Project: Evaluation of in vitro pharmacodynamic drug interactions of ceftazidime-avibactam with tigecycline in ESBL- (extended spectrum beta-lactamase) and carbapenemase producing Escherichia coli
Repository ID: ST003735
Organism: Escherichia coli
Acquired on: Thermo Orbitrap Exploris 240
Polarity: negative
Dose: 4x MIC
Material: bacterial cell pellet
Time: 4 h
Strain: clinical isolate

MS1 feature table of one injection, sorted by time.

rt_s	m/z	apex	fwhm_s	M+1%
478	278.975	1.5e5	5	-
478	288.909	1.1e5	6	-
478	252.979	1.0e5	5	-
478	275.982	9.0e4	4	-
479	134.895	1.2e6	6	-
479	167.835	1.1e6	4	-
479	166.836	6.1e5	5	-
479	176.981	2.6e5	11	-
479	161.843	2.4e5	6	-
479	179.956	2.3e5	4	18
479	146.046	1.4e5	10	-
479	187.073	1.2e5	4	-
479	186.114	1.0e5	41	-
479	215.033	9.3e4	6	-
479	90.019	8.9e4	16	-
479	122.065	7.9e4	16	-
480	162.843	2.1e6	5	-
480	164.840	2.0e6	2	-
480	159.906	1.7e6	4	7
480	164.836	8.1e5	4	-
480	166.835	7.6e5	6	20
480	132.868	6.2e5	6	-
480	186.925	5.5e5	3	-
480	166.837	4.5e5	2	-
480	136.892	3.4e5	7	-
480	194.906	2.8e5	4	-
480	192.959	2.7e5	8	-
480	206.975	2.3e5	3	-
480	178.978	1.1e5	8	-
480	169.832	1.1e5	4	-
480	185.057	1.0e5	3	-
480	171.103	8.1e4	54	-
480	197.808	1.9e6	4	3
480	195.811	1.3e6	4	1
480	259.816	4.7e5	2	-
480	176.826	4.5e5	4	-
480	134.865	3.6e5	7	-
480	153.869	3.6e5	3	-
480	283.264	2.3e5	54	-
480	134.866	2.3e5	6	-
480	201.802	1.8e5	5	-
480	189.862	1.7e5	3	-
480	136.863	1.6e5	7	-
480	135.895	1.4e5	4	-
480	123.902	1.4e5	4	-
480	119.947	1.3e5	4	-
480	221.843	1.2e5	2	-
480	258.819	9.3e4	2	-
480	86.000	8.8e4	4	-
480	191.859	8.3e4	2	-
480	193.816	8.1e4	3	-
480	210.946	7.9e4	3	-
480	213.880	7.5e4	3	-
481	257.819	1.6e6	2	-
481	255.822	1.6e6	2	-
481	110.899	4.1e5	6	-
481	155.866	3.1e5	4	-
481	269.212	2.4e5	54	26
481	219.846	2.1e5	2	-
481	169.834	1.9e5	4	-
481	87.009	1.6e5	58	-
481	299.866	1.4e5	2	-
481	297.869	1.2e5	2	-
481	365.896	1.2e5	2	-
481	105.990	1.1e5	4	-
481	146.966	1.1e5	4	-
481	256.822	9.6e4	2	-
481	332.697	9.1e4	2	-
481	253.827	8.3e4	3	-
481	194.956	8.2e4	9	-
482	108.902	6.3e5	5	-
482	101.025	1.6e5	12	-
482	297.244	1.5e5	55	-
482	89.024	1.5e6	9	-
482	83.025	7.0e5	12	-
482	102.056	3.9e5	6	-
482	130.088	1.2e5	53	-
482	231.036	1.1e5	2	-
482	196.994	9.7e4	3	-
482	118.970	8.3e4	8	-
482	94.965	7.7e4	3	-
483	119.017	1.9e5	4	-
483	352.214	1.3e5	2	-
483	156.964	7.7e4	3	-
483	134.944	8.3e5	3	-
483	156.986	2.8e5	9	-
483	402.834	1.0e5	6	-
483	404.831	9.9e4	5	-
483	304.856	9.0e4	6	-
483	306.853	7.8e4	6	-
484	156.964	2.5e5	2	-
484	157.017	1.1e5	4	-
484	314.885	9.5e4	8	-
484	500.810	8.0e4	4	-
485	722.806	1.5e5	8	-
485	180.088	1.2e5	16	-
485	412.862	1.1e5	8	-
485	232.921	8.3e4	6	-
485	502.808	8.1e4	4	-
485	117.019	1.1e6	6	-
485	328.901	9.9e5	7	8
485	524.855	5.3e5	7	19
485	622.831	3.9e5	7	13
485	230.923	1.9e5	7	-
485	314.980	1.4e5	16	-
485	430.873	1.3e5	6	-
485	118.931	1.2e5	8	-
485	528.850	1.2e5	7	-
485	510.839	8.4e4	6	-
485	301.000	8.2e4	13	-
485	398.978	7.7e4	11	-
485	332.896	7.5e4	7	-
486	426.878	1.0e6	7	10
486	238.994	2.6e5	14	10
486	494.957	2.4e5	8	20
486	720.808	1.6e5	8	-
486	626.827	9.5e4	6	-
486	414.860	7.7e4	6	-
487	646.876	1.8e6	6	18
487	61.018	1.7e6	3	-
487	744.853	6.7e5	6	16
487	632.860	3.5e5	6	18
487	240.952	3.0e5	7	-
487	454.918	2.7e5	6	-
487	842.829	2.6e5	4	19
487	356.942	1.9e5	6	-
487	730.837	1.6e5	5	-
487	650.872	1.4e5	6	-
487	818.785	9.9e4	6	-
487	820.783	8.0e4	7	-
487	724.804	7.7e4	5	-
487	608.911	7.5e4	8	-
487	436.907	1.1e6	6	11
487	338.930	1.1e6	8	9
487	534.883	5.9e5	6	10
487	532.925	3.0e5	9	17
487	299.003	2.8e5	16	-
487	630.902	1.7e5	8	19
487	552.894	1.7e5	6	-
487	748.849	8.8e4	5	-
487	592.934	8.2e4	6	-
487	728.879	8.0e4	6	-
488	156.987	7.0e5	8	-
488	156.997	2.3e5	7	-
488	510.934	1.4e5	11	-
488	408.912	9.5e4	8	-
488	434.948	5.7e5	10	11
488	156.964	3.4e5	6	-
488	396.980	2.4e5	11	-
488	159.965	2.1e5	13	-
488	157.019	1.9e5	3	-
488	453.897	9.5e4	7	-
489	336.971	5.6e5	12	-
489	534.923	8.4e4	9	-
490	412.958	1.4e5	14	-
490	171.066	9.8e4	4	-
490	420.933	9.4e4	12	-
490	61.018	2.0e6	6	-
490	117.019	6.6e5	3	-
491	158.995	3.6e5	4	-
491	240.970	7.9e4	38	-
492	61.988	1.2e6	7	-
492	89.024	8.9e5	2	-
492	235.974	2.7e5	41	8
492	352.214	1.5e5	13	26
493	117.019	6.2e5	8	-
493	212.116	1.6e5	5	-
493	127.001	3.0e5	8	-
493	221.155	8.8e4	13	-
494	179.038	1.7e5	11	-
494	266.079	7.4e4	16	20
495	221.031	4.9e5	7	6
496	61.018	1.9e6	6	-
496	61.988	1.4e6	4	-
496	128.035	3.9e5	9	-
496	159.966	1.2e5	10	-
496	133.052	7.6e4	6	-
497	127.002	2.9e5	5	-
497	61.018	1.8e6	3	-
497	89.024	8.9e5	3	-
498	201.026	1.6e6	24	-
498	156.988	1.1e5	7	-
500	217.003	1.3e6	40	6
500	89.024	9.2e5	7	-
500	202.029	9.5e4	41	-
500	61.018	1.8e6	2	-
500	83.025	6.1e5	10	3
500	202.026	1.8e5	41	-
500	234.976	1.4e5	49	-
500	196.995	8.8e4	14	-
501	132.868	2.4e5	4	-
502	143.992	1.2e5	13	-
502	61.018	1.8e6	4	-
502	179.038	8.3e4	7	-
503	112.986	1.5e5	40	-
504	162.940	5.4e5	5	-
505	132.868	3.1e5	4	-
505	174.002	7.5e4	9	-
505	201.026	1.6e6	21	-
506	162.940	5.1e5	6	-
507	75.009	1.7e5	23	-
507	136.863	9.8e4	7	-
507	137.105	2.9e5	20	-
507	180.924	1.1e5	17	-
508	132.868	3.9e5	6	-
508	61.988	9.5e4	4	-
508	61.018	1.9e6	9	-
510	146.966	1.5e6	7	-
510	203.023	2.0e5	50	-
510	136.863	9.7e4	4	-
510	89.024	8.0e5	6	-
510	170.092	3.5e5	13	-
510	128.035	3.0e5	3	-
510	215.033	8.3e4	26	-
512	86.000	9.6e4	34	-
512	146.966	1.5e6	3	-
512	136.863	9.5e4	3	-
513	128.035	2.9e5	9	-
513	61.018	1.7e6	3	-
515	73.030	3.2e5	11	-
515	134.865	2.0e5	19	-
515	215.068	8.9e4	4	-
515	250.982	8.7e4	19	-
518	170.833	3.7e5	4	5
518	136.863	1.1e5	5	-
518	179.038	7.9e4	11	-
519	134.895	1.4e5	4	-
520	146.966	1.4e6	5	-
520	132.868	5.0e5	9	-
520	170.092	3.4e5	4	-
520	128.035	2.7e5	4	-
520	155.002	2.4e5	31	-
520	123.902	1.5e5	32	-
521	134.865	2.5e5	10	-
521	136.863	1.2e5	7	-
522	61.018	1.8e6	4	-
522	134.866	1.4e5	9	-
522	132.868	4.8e5	4	-
522	208.935	1.2e5	13	-
524	170.833	7.4e5	6	5
525	146.966	1.5e6	4	-
525	168.836	4.8e5	8	-
525	134.895	3.5e5	6	-
525	155.002	2.4e5	7	4
525	174.829	1.5e5	8	-
525	136.892	1.0e5	6	-
525	194.906	7.8e4	8	-
525	119.947	2.1e5	22	-
525	116.973	1.6e5	13	-
525	116.929	1.0e5	9	-
526	121.944	9.3e4	19	-
527	158.939	2.2e5	13	-
527	221.031	1.2e6	2	-
527	159.078	9.7e5	4	-
527	244.055	2.5e5	3	-
527	85.030	1.3e5	2	-
527	258.182	7.6e4	7	-
528	265.075	1.3e6	3	-
528	320.997	5.8e5	3	-
528	179.038	2.8e5	4	-
528	137.105	2.8e5	193	-
528	323.084	1.4e5	3	-
528	352.214	1.2e5	2	-
529	485.003	8.7e5	5	-
529	649.009	5.7e5	6	-
529	241.081	5.2e5	3	-
529	345.016	2.4e5	2	-
529	381.010	1.7e5	4	-
529	61.226	1.6e6	3	-
529	567.006	7.5e5	7	-
530	118.970	8.6e5	8	-
530	447.035	6.6e5	16	-
530	282.976	4.0e5	6	-
530	785.018	1.8e5	6	-
530	209.004	1.5e6	16	-
530	305.035	1.5e6	14	-
530	526.988	1.3e6	7	20
530	280.979	1.0e6	10	-
530	608.991	8.3e5	5	-
530	446.982	6.5e5	5	-
530	305.008	6.2e5	11	-
530	554.040	4.7e5	12	-
530	365.032	4.2e5	8	-
530	198.976	3.5e5	13	-
530	305.042	3.3e5	12	-
530	772.997	2.9e5	6	-
530	610.987	2.7e5	9	-
530	768.020	2.2e5	3	-
531	701.022	2.1e6	12	-
531	362.982	1.8e6	12	16
531	838.544	1.8e6	9	-
531	444.985	1.6e6	11	-
531	831.034	7.2e5	8	-
531	79.450	6.8e5	10	-
531	826.019	2.8e5	4	-
532	70.338	1.6e6	10	-
532	305.013	1.4e6	15	-
532	305.012	1.3e6	11	-
532	783.025	8.8e5	9	-
532	865.028	4.8e5	8	-
532	790.033	4.5e5	9	-
532	96.758	4.3e5	5	-
532	308.031	3.9e5	7	-
532	831.537	3.1e5	8	-
532	523.001	2.6e5	4	-
532	137.759	2.3e5	11	-
532	692.990	1.8e5	7	-
532	879.545	1.4e6	7	96
532	872.036	6.4e5	7	67
532	283.029	6.1e5	8	-
532	304.950	5.7e5	7	-
532	757.043	2.4e5	9	-
532	222.974	2.4e5	13	-
532	401.042	2.2e5	9	-
532	88.561	1.9e5	6	-
532	611.040	1.6e5	5	-
533	690.993	5.7e5	7	-
533	82.003	2.0e5	14	-
534	717.043	1.6e6	11	-
534	797.543	1.0e6	9	-
534	551.060	6.9e5	12	-
534	551.054	4.9e5	12	-
534	472.037	4.7e5	12	-
534	76.256	4.1e5	8	-
534	749.031	2.6e5	7	-
534	715.540	2.3e5	3	-
534	756.039	1.7e6	9	48
534	387.048	6.3e5	11	-
534	387.132	5.3e5	14	-
534	702.025	4.8e5	10	-
534	96.758	4.4e5	5	-
534	469.166	3.8e5	11	-
534	117.259	3.4e5	12	-
534	809.022	2.9e5	14	-
535	635.040	2.1e6	12	21
535	469.051	8.5e5	6	-
535	538.020	8.3e5	15	-
535	731.012	3.6e5	19	-
535	358.995	3.0e5	9	-
535	457.019	2.6e5	7	-
535	529.038	2.0e5	12	-
535	292.011	5.7e5	15	-
535	798.544	4.0e5	4	-
535	718.046	3.6e5	12	-
535	386.994	2.3e5	5	-
535	117.257	2.1e5	12	-
536	881.049	2.9e5	10	-
536	768.020	2.5e5	11	-
536	223.065	2.0e5	14	-
536	867.020	2.0e5	6	-
537	390.034	4.9e5	9	-
537	140.994	1.7e6	15	-
537	172.958	2.7e5	11	-
537	155.033	1.9e5	8	-
538	790.534	2.0e5	5	-
538	222.976	1.6e5	9	-
538	580.059	5.3e5	7	-
538	121.089	2.0e5	135	-
539	338.057	1.3e6	6	-
539	420.060	1.2e6	7	-
539	502.063	1.1e6	7	-
539	416.053	9.6e5	7	-
539	498.056	8.9e5	6	-
539	387.012	8.4e5	2	-
539	584.066	6.9e5	7	-
539	662.062	4.4e5	7	-
539	252.047	4.2e5	5	-
539	96.758	3.2e5	4	-
539	158.939	2.5e5	7	-
540	170.044	1.7e6	6	-
540	334.050	8.7e5	6	-
540	748.071	3.9e5	7	-
540	363.986	1.6e5	6	-
540	92.048	1.9e6	7	-
540	666.068	5.5e5	7	-
541	88.040	1.3e6	10	-
541	143.992	1.0e6	23	-
541	256.054	4.5e5	7	-
541	830.074	1.3e5	6	-
542	826.019	1.2e5	4	-
543	223.015	1.6e5	6	-
543	127.003	1.5e5	9	-
543	307.998	1.4e5	8	-
543	263.013	1.2e5	16	-
543	196.994	4.1e5	7	-
543	487.090	3.6e5	5	-
543	472.004	2.4e5	6	-
543	509.022	2.0e5	8	-
543	651.096	1.9e5	4	-
543	82.003	1.7e5	4	-
543	170.092	1.7e5	178	-
543	821.002	1.4e5	6	-
543	831.536	1.1e5	3	-
543	605.004	1.0e5	9	-
544	141.014	2.0e6	5	-
544	323.084	5.6e5	5	-
544	405.087	4.1e5	6	-
544	390.001	4.0e5	11	-
544	345.016	2.9e5	19	-
544	738.999	1.6e5	11	-
